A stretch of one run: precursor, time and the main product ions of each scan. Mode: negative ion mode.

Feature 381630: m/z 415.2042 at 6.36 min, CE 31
strong (>30%): 415.202
medium (5-30%): 112.983 402.851 402.919
weak (<5%): 158.993 216.979 228.981 252.994 292.974 371.245

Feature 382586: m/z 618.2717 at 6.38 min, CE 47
strong (>30%): 128.029 143.041
medium (5-30%): 101.068 146.042 166.095 179.041 210.083 254.072 272.082 347.198

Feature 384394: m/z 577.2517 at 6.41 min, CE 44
strong (>30%): 166.980 199.164 206.984 223.981 239.009 249.973 331.161 367.149 538.944
medium (5-30%): 366.909

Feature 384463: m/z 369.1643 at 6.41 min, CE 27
strong (>30%): 369.164
weak (<5%): 100.928 156.835 183.132 252.979 254.970 258.971 302.967 310.979 334.841

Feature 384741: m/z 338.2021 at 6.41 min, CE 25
strong (>30%): 144.868 195.009 199.159 218.986 229.079 248.993 254.969 278.958 289.989 295.213

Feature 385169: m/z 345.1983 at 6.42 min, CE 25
strong (>30%): 299.197 345.198
medium (5-30%): 120.063 199.165 254.207 283.163 300.166 300.196 301.202 302.226

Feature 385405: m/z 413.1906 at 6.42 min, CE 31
strong (>30%): 413.189
medium (5-30%): 112.982
weak (<5%): 170.978 179.979 190.984 205.145 218.051 290.980 294.990 346.194

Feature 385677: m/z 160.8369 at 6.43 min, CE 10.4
strong (>30%): 104.026 118.022 119.009 146.030 160.837
medium (5-30%): 117.926 120.925 143.829 143.867

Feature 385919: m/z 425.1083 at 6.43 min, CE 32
strong (>30%): 367.149 369.164
medium (5-30%): 368.149 370.164
weak (<5%): 165.992 185.881 318.970 366.961 368.082 370.107

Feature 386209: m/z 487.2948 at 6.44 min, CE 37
strong (>30%): 143.040 170.877 172.877 297.133 367.135 369.149
medium (5-30%): 112.982 149.019 181.998 369.092

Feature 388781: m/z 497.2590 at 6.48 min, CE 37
strong (>30%): 102.998 112.981 113.017 125.055 125.866 286.986 290.983 345.198 413.266 478.905

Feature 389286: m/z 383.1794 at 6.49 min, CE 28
strong (>30%): 383.181
medium (5-30%): 327.155 345.202 347.211
weak (<5%): 154.978 234.019 278.982 302.981 344.977 355.153

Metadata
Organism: Homo sapiens
MS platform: Agilent 6550 QTOF
Study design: Case-control metabolomics of follicular fluid from women undergoing IVF, comparing women with unexplained infertility to controls whose male partners had abnormal semen parameters. Samples were analysed by HILIC and reversed-phase LC-MS/MS in positive and negative modes.
Method: RPLC negative mode
Material: follicular fluid
Sample: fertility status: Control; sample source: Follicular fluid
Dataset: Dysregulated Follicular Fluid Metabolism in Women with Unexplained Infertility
